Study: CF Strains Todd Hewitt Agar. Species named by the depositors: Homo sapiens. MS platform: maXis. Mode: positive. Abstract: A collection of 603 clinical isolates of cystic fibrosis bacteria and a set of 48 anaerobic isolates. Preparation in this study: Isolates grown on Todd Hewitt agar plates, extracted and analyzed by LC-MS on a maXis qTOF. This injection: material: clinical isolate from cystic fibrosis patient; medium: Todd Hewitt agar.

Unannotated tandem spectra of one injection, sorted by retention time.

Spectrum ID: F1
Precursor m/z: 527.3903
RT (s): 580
m/z           Intensität
===========================
74.0945       4.8
95.0910       5.3
118.0870      6.8
135.0823      5.8
165.0901      7.0
195.0978      5.4
203.1029      4.6
207.1315      4.9
209.1908      5.4
212.0875      4.4
213.0352      4.7
224.1263      4.2
224.7696      4.7
227.2171      6.1
240.1709      5.0
256.2703      5.6
257.1526      5.0
259.0976      4.7
276.2981      4.3
283.2641      10.9
286.1925      4.9
311.2971      5.3
347.0851      4.7
353.2191      4.1
355.2508      5.0
357.1454      4.3
358.0289      4.3
381.2678      5.0
391.9777      4.5
422.3785      4.5
424.3951      5.2
460.2644      4.4
488.2364      4.4
497.2162      4.2
524.4551      5.3
527.3918      100.0
//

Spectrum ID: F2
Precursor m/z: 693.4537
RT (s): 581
m/z           Intensität
===========================
95.0192       6.6
97.0981       7.2
125.1008      6.7
130.1626      7.8
158.9641      6.4
197.0741      6.2
211.0988      7.0
236.0938      6.9
236.1641      6.9
393.6558      8.4
394.2990      6.1
402.6840      7.0
429.1628      6.1
429.2698      10.8
437.2135      10.8
438.2148      12.2
447.4280      6.6
495.2584      14.8
505.3047      8.9
505.3523      20.9
506.3413      10.9
507.3504      10.0
549.4930      6.1
551.3305      9.6
551.5015      16.8
553.5043      7.0
577.5135      8.7
607.3879      10.3
608.4107      6.7
663.4349      10.4
663.5015      6.1
684.3552      6.9
690.5214      6.1
691.4716      9.3
691.5997      6.4
693.4541      100.0
//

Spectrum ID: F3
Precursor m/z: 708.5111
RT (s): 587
m/z           Intensität
===========================
85.0615       8.9
115.0728      9.4
223.1515      8.9
235.1575      9.4
245.9388      8.6
278.1023      11.3
326.8280      8.7
344.8965      10.5
424.2114      11.0
439.2083      14.8
479.3261      10.2
495.2626      36.3
496.2701      16.1
496.3586      10.5
551.3290      65.6
551.4053      9.7
552.3340      46.8
554.3666      9.0
569.2795      8.9
574.3994      8.7
583.2425      9.5
596.3353      11.1
607.2719      11.1
607.3849      83.1
607.4834      9.7
608.3928      54.7
608.4570      17.7
654.4449      8.7
662.4075      10.0
663.4521      100.0
664.4552      34.2
665.4668      23.1
667.5132      8.7
705.4690      9.7
705.5063      9.4
708.5164      12.7
//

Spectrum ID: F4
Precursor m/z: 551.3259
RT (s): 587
m/z           Intensität
===========================
127.1124      6.9
144.0812      5.3
166.0854      7.2
179.0994      4.6
191.1048      6.3
230.1092      4.2
241.0223      5.3
273.2602      5.2
282.2850      5.0
296.1313      4.9
307.2248      5.1
321.8980      4.7
322.2048      4.3
343.1341      4.3
346.2380      4.3
348.3459      4.2
363.2448      9.7
369.1086      4.3
381.2552      9.1
414.3123      4.4
417.6653      5.2
418.2872      4.3
435.2679      6.6
450.1495      5.3
460.2138      5.8
469.3552      4.7
477.7910      4.8
489.4590      5.2
502.1805      5.0
505.3127      5.2
514.3752      4.2
515.4173      5.1
549.2661      4.1
551.3254      100.0
//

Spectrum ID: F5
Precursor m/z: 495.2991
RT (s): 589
m/z           Intensität
===========================
109.1011      7.8
117.0674      9.0
126.0543      6.3
139.0715      5.3
140.0649      6.0
167.0705      5.3
184.8945      5.2
185.8851      4.7
194.1798      5.2
195.1450      4.8
221.9265      5.1
230.2537      5.3
243.1283      5.2
259.1073      5.4
261.2524      5.5
271.3147      4.7
279.1605      6.0
280.3275      5.3
284.8059      5.7
285.8160      8.1
302.8013      5.8
316.7928      6.3
339.3220      6.5
361.3127      5.7
362.1898      4.6
363.1893      6.8
413.4422      6.0
423.3720      4.6
431.3197      7.2
432.1293      7.5
454.1859      8.0
458.8666      8.1
460.7977      5.2
493.3792      11.6
493.5306      10.6
495.2992      100.0
//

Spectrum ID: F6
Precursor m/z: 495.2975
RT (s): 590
m/z           Intensität
===========================
90.9764       6.5
102.0951      9.5
123.1142      10.1
157.0076      9.1
176.0658      8.2
178.1213      7.6
180.1754      6.5
240.2815      9.8
243.0691      5.7
243.8538      5.8
249.2539      7.5
253.8128      7.4
257.2288      7.5
283.1734      6.2
291.1503      7.4
302.8562      6.2
310.8374      5.5
311.2967      6.8
322.2503      7.4
323.1038      6.1
336.7922      7.5
349.0541      5.7
352.1062      7.4
375.3113      9.9
388.2393      6.7
416.0164      6.4
457.2492      8.6
458.0573      5.8
458.3466      6.2
459.8161      8.9
475.4592      5.5
480.4179      5.8
490.8221      5.7
492.4573      8.5
493.2473      6.5
495.2971      100.0
//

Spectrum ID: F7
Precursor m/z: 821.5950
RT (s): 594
m/z           Intensität
===========================
113.1242      9.7
133.0889      17.7
134.0170      9.5
157.1137      6.6
158.1907      6.8
163.0835      10.0
195.1478      8.5
200.1278      11.7
211.2430      8.5
223.0948      6.8
267.1558      7.5
281.9641      6.8
302.6975      9.4
305.1998      10.2
311.0025      8.3
320.8854      8.5
357.1793      7.1
359.8103      7.5
367.2505      10.0
402.2935      6.9
413.2600      7.8
414.2551      7.1
414.8541      8.0
505.4282      8.8
521.3140      8.3
566.3750      7.1
579.5317      6.8
652.0459      8.8
685.4277      6.8
686.4375      7.4
792.5463      6.8
818.5185      8.5
819.2884      10.3
819.4662      7.8
819.6711      7.2
821.5971      100.0
//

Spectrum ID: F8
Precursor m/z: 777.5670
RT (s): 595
m/z           Intensität
===========================
105.0875      14.6
115.0790      17.0
117.0923      37.0
118.0882      12.6
134.0123      14.8
135.1169      12.8
157.0999      15.7
162.9032      12.8
175.1354      20.6
183.2141      12.3
186.1281      14.4
215.1439      12.1
219.1682      13.5
220.1943      16.6
221.1747      13.0
233.1763      13.2
261.1655      11.9
277.9194      11.9
289.2271      12.3
321.1882      15.7
325.7070      16.4
331.2042      11.7
337.2450      14.4
342.7653      21.3
388.3296      13.7
445.3029      14.1
455.2496      11.9
467.3710      11.7
551.2479      12.6
607.4010      21.1
625.3992      13.9
663.4456      12.3
773.5847      36.5
774.5874      46.9
775.5837      35.4
777.5681      100.0
//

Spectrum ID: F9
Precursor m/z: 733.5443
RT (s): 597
m/z           Intensität
===========================
80.9504       11.4
86.0986       12.7
113.1115      9.2
116.0801      11.4
117.0889      10.1
125.1364      11.6
143.0734      9.4
165.1667      9.6
175.1269      10.0
177.1147      11.8
178.1241      10.5
203.1276      18.7
233.1768      13.6
239.2383      9.8
240.2417      9.2
261.2556      11.2
299.0802      11.6
323.2650      10.1
361.1690      10.0
385.3817      12.1
394.1887      12.0
406.9399      9.4
419.1855      10.1
431.7366      11.6
510.3158      10.0
533.3241      10.3
534.0635      14.1
565.5156      12.3
591.5321      25.2
592.5352      18.8
598.3993      10.5
615.8858      11.8
663.3636      9.6
675.5175      11.2
715.4780      9.8
733.5453      100.0
//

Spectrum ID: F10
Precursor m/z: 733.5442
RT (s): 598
m/z           Intensität
===========================
97.0982       7.3
99.0788       7.2
101.0974      8.8
107.9724      8.3
111.1147      9.4
117.0933      10.4
149.8284      9.2
155.1750      7.8
157.1100      10.6
176.1321      7.2
181.0467      9.1
181.9573      8.3
184.0817      9.8
205.1053      7.8
278.1983      9.8
279.2271      8.8
340.1833      8.8
342.3463      8.6
367.1288      9.5
389.2395      7.5
417.4214      7.3
420.2285      6.9
429.2870      7.5
448.4174      7.5
451.0016      7.6
483.0979      8.5
483.3689      7.2
552.4489      7.2
570.4941      7.2
576.1441      8.3
591.5397      39.4
592.5373      9.6
663.1646      7.2
699.0160      8.1
731.4552      7.2
733.5391      100.0
//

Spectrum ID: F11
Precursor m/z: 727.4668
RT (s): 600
m/z           Intensität
===========================
86.1005       11.0
87.0432       29.3
100.0727      8.6
125.1299      9.5
133.0865      9.3
167.1143      11.3
195.8039      9.5
200.1168      12.4
203.1258      11.8
206.1372      9.0
229.1408      8.7
233.1786      12.8
243.1223      12.2
243.2866      10.7
255.1535      9.5
261.1646      15.4
273.1911      10.1
279.2338      11.1
283.1674      9.0
297.3160      8.9
319.2066      9.0
327.2017      10.7
329.2438      9.6
331.3066      9.3
443.3090      11.5
559.9172      9.2
591.5436      8.7
621.9894      11.3
685.4351      100.0
685.5861      11.0
686.4434      31.4
687.4321      24.4
699.4471      8.9
724.9894      12.1
725.4325      9.2
727.4643      39.7
//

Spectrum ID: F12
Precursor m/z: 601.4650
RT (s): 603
m/z           Intensität
===========================
139.1136      15.0
145.1041      11.3
147.8783      10.0
161.0185      9.6
178.8997      10.6
185.0891      10.0
190.0386      9.4
197.0156      10.4
202.9981      9.0
211.1043      10.2
215.0987      9.8
242.8680      9.2
249.1537      12.5
259.1281      16.1
260.1666      12.1
280.2709      13.6
295.2183      10.9
343.1299      11.1
344.7595      10.4
371.1584      9.6
431.2660      10.7
439.0663      9.0
445.2528      13.8
449.9422      11.9
464.8519      12.1
515.4888      11.7
539.4291      9.2
551.0103      11.9
553.7855      9.2
556.4506      11.1
565.3535      20.9
585.5262      9.8
598.3751      10.0
598.9218      10.6
599.5675      9.0
601.4628      100.0
//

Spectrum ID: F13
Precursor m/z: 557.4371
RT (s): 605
m/z           Intensität
===========================
99.1063       6.5
115.0776      6.0
125.0940      6.4
133.1047      6.7
135.0036      7.9
140.0411      6.1
153.0646      7.2
158.9640      6.2
160.0335      5.0
179.1149      5.0
179.1522      7.5
186.9189      6.8
231.1622      7.5
256.2668      5.6
269.8656      5.7
284.8384      6.1
297.3394      5.4
309.0420      5.9
311.2987      6.0
314.2357      6.3
336.3108      5.0
377.2256      5.0
378.8180      5.1
392.7450      5.0
399.3755      5.3
401.2250      5.6
411.2335      6.2
429.1913      7.5
457.2859      11.0
457.4490      6.1
497.3839      4.9
501.3242      4.9
513.3593      5.9
555.3437      5.2
555.3932      6.9
557.4357      100.0
//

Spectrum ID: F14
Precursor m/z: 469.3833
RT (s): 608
m/z           Intensität
===========================
87.0457       6.9
107.9662      6.2
111.1141      10.8
131.0192      5.6
173.0719      4.6
173.9910      5.2
198.9669      6.7
211.0466      5.3
212.2411      6.5
215.1762      4.2
228.2042      7.0
230.2508      4.1
270.2876      4.6
283.2676      4.1
291.8568      4.1
293.2509      3.9
301.1277      5.7
312.2660      4.9
313.1554      4.6
337.1906      5.4
343.1375      7.1
355.0749      4.1
365.0216      4.5
398.4155      4.3
407.1647      7.0
410.0016      4.1
419.9065      7.1
423.0450      5.8
423.2412      6.6
425.3378      3.9
433.3949      5.6
455.9629      4.6
467.1978      6.8
467.3801      8.9
467.5364      9.6
469.3855      100.0
//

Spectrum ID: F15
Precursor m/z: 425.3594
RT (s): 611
m/z           Intensität
===========================
83.0895       11.3
89.0643       12.0
137.1049      15.9
142.9408      13.7
147.0483      13.7
149.8604      7.8
190.0803      7.2
211.2003      9.8
225.1669      8.7
225.8804      7.4
233.1442      12.2
270.8049      14.1
293.0951      10.0
293.1291      8.0
324.3181      8.0
357.1729      7.4
371.1592      8.0
373.0651      6.3
375.2569      7.2
385.1761      9.4
389.3738      18.5
409.3549      5.4
423.2956      9.6
423.3324      12.0
425.3582      100.0
//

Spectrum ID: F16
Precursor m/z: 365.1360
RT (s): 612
m/z           Intensität
===========================
111.8532      64.3
132.1164      87.2
149.0268      71.4
152.9694      77.1
161.0191      91.4
163.0688      87.2
175.1156      72.9
184.1713      61.4
185.1628      88.6
186.1867      57.1
189.1359      98.6
201.1309      82.9
224.1359      100.0
225.0863      80.0
284.2931      35.7
293.2585      62.8
321.6703      38.6
327.3139      84.3
349.3194      94.3
363.2473      41.4
363.3079      80.0
//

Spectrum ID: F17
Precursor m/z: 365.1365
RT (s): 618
m/z           Intensität
===========================
105.0695      39.0
107.9644      50.6
148.0867      76.6
158.9496      31.2
183.1879      63.6
184.1740      79.2
185.8965      100.0
214.9989      35.1
256.2679      54.5
269.2140      55.9
285.3095      49.3
323.1194      66.2
347.0120      94.8
350.3157      62.4
363.1827      83.1
363.3267      36.4
//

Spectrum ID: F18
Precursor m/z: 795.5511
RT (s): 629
m/z           Intensität
===========================
85.1220       9.4
87.0401       11.4
99.0867       11.5
117.0954      10.7
129.0471      9.2
130.1548      40.6
156.0926      11.7
163.0889      9.0
203.1200      9.2
204.1470      11.9
231.1567      9.4
235.0842      11.5
241.9118      10.9
242.7907      10.5
242.8495      9.4
244.1648      10.0
336.1985      9.0
368.2266      8.9
372.1701      10.5
416.1227      12.2
430.2760      9.7
468.2186      9.0
561.3434      9.2
588.5544      11.2
607.3863      23.1
608.4084      10.0
609.4138      11.4
609.4503      9.0
619.4188      9.0
628.6206      9.0
651.4525      9.4
663.4533      100.0
664.4549      15.4
757.5444      9.2
793.3529      9.4
793.4920      40.3
//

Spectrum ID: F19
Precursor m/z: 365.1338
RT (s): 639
m/z           Intensität
===========================
96.0898       95.2
151.1033      85.7
157.0324      66.7
169.0700      82.5
183.2085      81.0
184.1704      39.7
195.0669      65.1
215.1203      100.0
222.9756      82.5
263.2092      42.8
268.0756      47.6
324.3304      82.5
334.3085      76.2
341.2979      65.1
363.1545      84.1
363.3116      73.0
//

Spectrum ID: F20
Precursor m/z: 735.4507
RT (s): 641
m/z           Intensität
===========================
87.0452       20.6
157.1216      13.5
164.1124      26.8
184.0754      18.7
225.9083      20.3
233.1696      14.2
235.1682      16.5
254.1064      16.5
302.0253      21.0
307.9689      14.2
313.1747      14.8
345.1675      16.1
365.1335      21.9
365.3804      15.8
371.2442      16.5
387.1496      14.2
423.9262      18.7
441.2202      19.4
467.2032      20.3
477.3361      16.1
485.0326      16.5
489.7109      15.5
541.3488      20.0
569.3043      19.0
573.4574      18.7
575.5015      22.3
577.4948      15.5
591.5254      28.4
591.5690      16.5
592.5370      16.1
612.9066      21.6
705.4810      15.8
719.4786      16.5
732.5911      14.8
733.5417      26.1
735.4417      100.0
//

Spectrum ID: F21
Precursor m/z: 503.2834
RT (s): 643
m/z           Intensität
===========================
80.9507       10.5
107.9710      9.9
132.9860      10.3
135.0041      8.9
140.9725      10.3
143.0381      7.5
161.0215      8.0
162.0574      9.4
165.0088      7.2
175.0322      9.2
176.0628      10.2
177.1708      7.4
184.8841      7.4
189.0128      8.1
205.2082      10.5
251.1856      8.6
255.1710      10.0
296.9190      8.0
296.9944      8.8
309.2809      9.2
311.1190      8.5
320.8649      7.5
329.2479      8.5
356.3579      8.1
399.2310      20.8
457.2762      10.3
457.3329      8.9
458.2840      14.3
459.4172      8.6
461.3623      7.4
497.5810      7.4
501.3204      8.8
501.3850      14.7
501.4259      12.1
501.7714      10.8
503.2844      100.0
//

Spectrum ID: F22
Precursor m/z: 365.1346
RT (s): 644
m/z           Intensität
===========================
48.9388       64.1
93.0744       42.7
99.8979       75.7
124.1159      68.9
150.1110      45.6
174.0019      49.5
183.0937      47.6
183.1834      100.0
184.1712      60.2
184.8922      38.8
216.1108      61.2
267.0980      46.6
275.0577      23.3
285.1214      38.8
290.0467      25.2
309.1236      47.6
347.1638      40.8
349.3266      35.0
363.1577      27.2
363.3114      41.7
//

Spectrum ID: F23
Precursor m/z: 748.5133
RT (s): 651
m/z           Intensität
===========================
86.0991       13.9
99.0812       17.0
158.1215      16.1
159.0628      12.7
175.9561      13.3
177.1183      28.6
193.1296      13.0
206.1373      44.2
207.1268      17.3
208.9131      12.7
215.1451      13.0
233.1993      13.6
235.1645      15.6
273.2087      13.6
305.0173      15.0
322.2203      18.4
326.2078      14.2
330.1367      15.0
369.2551      15.9
447.3718      16.7
464.3958      15.6
524.9814      15.3
527.3709      14.2
559.0262      15.0
579.2954      17.3
607.3886      13.0
607.4670      13.9
647.0385      15.9
688.0253      14.5
691.4554      14.5
692.8361      13.0
701.5126      13.6
713.5050      13.6
719.4860      13.3
745.0969      16.7
748.5219      100.0
//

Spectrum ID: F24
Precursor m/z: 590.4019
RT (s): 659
m/z           Intensität
===========================
90.9750       17.3
115.0787      18.2
155.1806      15.4
169.1358      16.5
175.1317      13.4
176.0642      12.3
183.0672      15.6
199.1309      17.0
200.1288      12.9
233.1719      16.5
236.1410      12.6
288.3030      13.7
293.8618      20.1
298.2469      13.4
313.3011      12.3
320.1467      14.0
329.1513      19.0
342.2300      15.6
347.1350      15.4
353.0079      20.7
357.1435      19.0
397.0257      13.4
403.2529      12.3
432.8011      12.3
452.3259      12.3
462.7564      14.8
470.3264      12.6
472.3246      12.6
526.9874      12.3
547.2071      15.1
555.2301      14.8
587.4433      12.9
587.5504      100.0
588.3737      15.6
588.5480      43.3
//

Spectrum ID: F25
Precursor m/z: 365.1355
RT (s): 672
m/z           Intensität
===========================
90.9502       54.4
90.9805       65.8
120.0004      70.9
130.1609      84.8
136.1801      50.6
162.0549      44.3
163.0003      69.6
174.9972      49.4
182.1535      34.2
184.8864      67.1
249.1043      50.6
250.2099      65.8
252.8741      64.6
257.3000      58.3
291.1177      57.0
299.7072      49.4
324.3213      73.4
333.3767      60.7
338.8178      100.0
349.3156      46.8
352.3913      81.0
363.1601      57.0
363.2207      72.2
//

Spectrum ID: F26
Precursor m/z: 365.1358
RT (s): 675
m/z           Intensität
===========================
80.9491       45.0
90.9731       39.6
110.0943      48.7
175.1606      41.4
183.1829      100.0
184.1719      54.1
185.8887      44.1
295.1173      38.7
299.1196      20.7
322.2202      28.8
322.3094      32.4
324.3326      45.0
330.7329      32.4
335.7441      39.6
349.3317      45.0
363.1911      83.8
363.3161      56.7
//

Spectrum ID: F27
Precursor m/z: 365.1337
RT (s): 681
m/z           Intensität
===========================
91.0542       66.7
147.1201      86.4
162.0536      45.5
172.1133      83.3
173.0404      75.8
183.1765      100.0
201.9034      43.9
235.1602      72.7
267.0778      75.8
269.1382      69.7
280.9735      56.1
296.2096      84.9
307.1511      48.5
317.1147      72.7
342.1989      36.4
349.3293      48.5
350.3220      74.2
//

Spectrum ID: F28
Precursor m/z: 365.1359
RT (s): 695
m/z           Intensität
===========================
84.0800       55.9
90.9749       100.0
108.1443      30.1
162.0475      54.8
166.0987      58.1
175.8847      49.5
186.8927      41.9
217.1937      50.5
228.2410      67.7
228.2710      40.9
249.1798      57.0
251.1891      57.0
258.2801      30.1
284.3034      32.3
305.1523      55.9
338.3353      43.0
363.1604      36.5
363.2097      64.5
//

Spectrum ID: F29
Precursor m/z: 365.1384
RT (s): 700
m/z           Intensität
===========================
88.0748       100.0
90.9761       77.9
135.1177      52.9
140.1151      61.8
162.0512      97.1
183.1879      82.4
184.8874      60.3
192.9115      35.3
209.1259      44.1
214.0532      50.0
229.7726      67.6
255.8964      79.4
260.1626      50.0
266.0991      41.2
305.1633      61.8
326.2224      44.1
349.2497      77.9
352.4038      73.5
363.0474      38.2
363.1876      75.0
363.2179      76.5
//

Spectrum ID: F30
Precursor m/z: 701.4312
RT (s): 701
m/z           Intensität
===========================
117.0902      10.8
133.0824      10.8
150.1014      13.3
176.9830      14.4
177.1418      14.2
200.1228      14.6
216.9241      21.7
226.9506      13.7
233.1715      11.2
240.9641      11.0
243.9635      12.7
292.9794      11.7
300.2615      11.5
301.0578      14.0
303.0132      13.1
328.8875      12.1
343.2267      10.6
347.2455      11.9
363.3192      10.4
364.1837      11.5
371.1596      10.8
379.9426      10.8
386.1716      13.3
419.2235      10.4
430.4503      10.8
437.7856      11.2
444.4324      12.1
450.4836      12.1
467.2094      12.1
555.8429      11.0
691.8670      12.5
698.3030      10.8
698.4431      12.3
699.4184      20.6
699.6958      13.7
701.4311      100.0
//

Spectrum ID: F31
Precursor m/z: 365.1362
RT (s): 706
m/z           Intensität
===========================
83.0857       92.4
85.0928       65.1
95.0253       84.9
97.0787       86.4
151.0550      48.5
161.0165      59.1
183.1846      97.0
203.0721      84.9
283.2646      100.0
284.3028      83.3
305.2073      63.6
323.1548      54.5
324.3209      66.7
//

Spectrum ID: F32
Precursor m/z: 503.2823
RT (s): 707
m/z           Intensität
===========================
87.0420       13.1
96.9182       11.4
133.9852      11.2
140.9628      12.2
147.0794      12.2
162.0420      16.9
184.1089      10.4
207.0202      15.1
213.0007      12.2
215.0598      11.4
252.9622      12.7
284.8157      9.7
287.7925      9.7
287.9646      9.7
299.9993      14.6
301.2056      11.4
301.3505      11.4
331.3466      11.9
331.3972      15.6
332.0924      10.4
365.1587      9.9
369.0322      11.4
399.2387      10.7
413.2568      10.9
426.8688      10.2
438.2383      12.9
457.3269      9.9
458.2244      12.2
458.2701      9.9
463.0071      10.2
465.3542      15.1
488.2590      10.2
500.5069      11.9
501.2845      11.2
501.3817      16.4
503.2824      100.0
//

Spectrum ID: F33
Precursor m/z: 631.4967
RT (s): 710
m/z           Intensität
===========================
125.9365      12.5
158.9659      21.8
176.0667      11.4
190.9310      9.9
205.0860      10.3
215.1011      11.7
226.9484      16.9
234.7985      9.9
275.7047      11.0
298.9714      11.4
326.0566      12.1
361.0118      11.0
397.0015      10.6
418.2565      13.0
419.2550      12.1
474.3152      100.0
475.3161      22.2
476.3357      11.4
529.2162      10.1
530.3767      61.7
530.4711      10.5
531.3761      17.6
561.3310      10.6
582.0156      10.6
586.4385      61.8
586.5304      11.7
587.4458      20.5
588.4417      18.0
598.9271      12.5
610.4686      10.6
628.5130      10.3
628.7562      14.3
629.2608      12.1
629.4156      11.6
629.4530      12.8
631.5018      10.3
//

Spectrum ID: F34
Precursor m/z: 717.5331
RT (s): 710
m/z           Intensität
===========================
107.9645      15.6
130.1590      100.0
131.1612      15.8
133.1169      13.6
134.0175      14.5
174.0414      13.0
200.1230      13.2
202.9932      12.5
207.1266      11.4
244.1656      13.2
272.2792      13.4
277.1954      12.5
317.1125      14.5
322.2056      16.1
335.9481      11.6
352.9665      13.0
372.1713      11.8
418.9594      11.2
474.3129      58.3
475.3319      12.7
476.2986      14.3
499.3836      11.6
509.4650      12.5
514.4622      12.1
518.2568      12.1
530.3743      42.0
531.3311      14.7
531.3775      20.1
543.5204      12.7
582.3801      14.3
586.4354      91.3
587.4424      64.9
588.4453      16.5
606.9911      13.4
715.5021      11.2
717.5242      17.0
//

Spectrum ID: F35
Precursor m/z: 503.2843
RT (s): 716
m/z           Intensität
===========================
84.0435       7.0
89.0305       8.3
89.0567       7.2
90.9782       8.1
107.9665      10.5
165.0898      7.0
182.8974      8.1
184.8884      8.8
189.1085      9.9
202.1131      7.2
216.9211      8.7
223.0628      7.4
226.9512      12.4
234.9811      9.1
288.0392      7.3
290.9582      9.1
297.2035      8.4
300.1478      9.0
352.7272      8.7
357.2141      9.5
371.1546      11.3
371.2472      8.0
381.4630      7.2
399.2310      19.0
415.2343      10.1
430.8297      7.7
437.2156      8.1
442.1680      7.2
446.3031      7.8
457.2855      14.2
458.2847      13.0
500.3625      7.7
501.3758      9.6
501.4350      9.4
501.5623      8.1
503.2848      100.0
//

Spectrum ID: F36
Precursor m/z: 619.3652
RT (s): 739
m/z           Intensität
===========================
84.9405       11.2
134.0217      12.9
162.0520      13.1
177.0434      12.6
177.7981      12.3
183.0610      17.5
218.2519      14.5
242.2891      14.5
243.9443      14.2
258.9602      15.3
277.2110      17.0
289.1530      20.0
293.1862      13.7
327.0686      15.3
329.2328      17.3
355.1836      12.3
391.3052      11.8
395.9789      13.7
399.1063      16.4
409.7844      11.2
420.0410      12.9
437.2379      15.1
465.3882      17.0
485.4427      13.7
490.3914      11.2
538.5110      16.7
545.3787      11.5
552.9489      14.5
573.3556      12.1
581.0022      14.0
585.0294      14.2
615.5312      11.2
616.5835      12.6
617.3524      15.9
617.4533      14.2
619.3698      100.0
//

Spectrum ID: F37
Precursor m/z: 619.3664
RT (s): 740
m/z           Intensität
===========================
87.0464       19.7
89.0603       22.3
107.9642      17.7
133.0867      11.8
175.0312      12.4
176.0678      14.6
184.0765      19.4
184.8892      16.6
185.1109      16.6
247.9755      16.1
293.1591      11.5
299.0049      12.4
333.7862      14.6
344.0662      12.4
351.1564      12.1
364.9610      11.5
367.8987      16.3
389.2121      15.5
431.1631      13.2
439.1916      11.8
450.9257      15.5
464.1925      11.5
495.3300      15.5
559.0332      14.4
573.3721      21.1
574.3799      15.8
575.0233      13.8
579.4796      15.5
615.6151      14.4
616.5891      16.3
617.3547      19.2
617.3876      13.2
617.4501      13.0
617.5270      16.6
617.6588      13.0
619.3638      100.0
//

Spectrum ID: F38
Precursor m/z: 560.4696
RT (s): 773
m/z           Intensität
===========================
133.0937      50.9
160.1271      50.9
181.1164      54.6
188.0300      43.5
229.1514      32.4
252.9623      31.5
257.0925      55.5
273.1453      57.4
276.1202      40.7
285.7795      50.0
290.2863      39.8
331.1694      30.6
349.2520      29.6
353.1936      37.0
373.1913      30.6
377.2191      49.1
389.2281      29.6
399.3569      49.1
415.1383      39.8
417.2553      40.7
419.2311      45.4
439.7797      46.3
442.9788      39.8
457.2761      100.0
468.3310      36.1
475.8074      40.7
512.4116      41.7
515.3215      80.6
516.4380      43.5
524.6336      30.6
526.3425      48.1
529.2334      36.1
539.3839      53.7
548.3267      32.4
554.0720      36.1
557.4837      42.6
//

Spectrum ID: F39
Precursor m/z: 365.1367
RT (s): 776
m/z           Intensität
===========================
90.9769       100.0
95.0585       48.7
136.1780      35.5
142.0512      77.6
162.0502      59.2
163.0513      39.5
183.1829      59.2
185.1198      43.4
192.1308      64.5
226.9544      59.2
240.2954      60.5
283.0113      80.3
301.2067      54.0
302.7855      57.9
305.1805      38.2
324.3249      67.1
324.3720      63.1
335.2529      54.0
347.1572      42.1
349.2085      50.0
349.3311      34.2
363.3199      48.7
//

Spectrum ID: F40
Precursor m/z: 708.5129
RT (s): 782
m/z           Intensität
===========================
439.2004      7.3
440.2107      4.4
495.2675      58.4
495.3242      3.0
496.2707      28.2
497.2744      8.0
551.3276      100.0
552.3317      44.9
553.3361      9.5
607.3906      98.0
608.3945      46.9
608.4644      3.1
609.3931      8.4
663.4561      92.7
664.4569      41.3
665.4611      10.8
708.5106      3.9
//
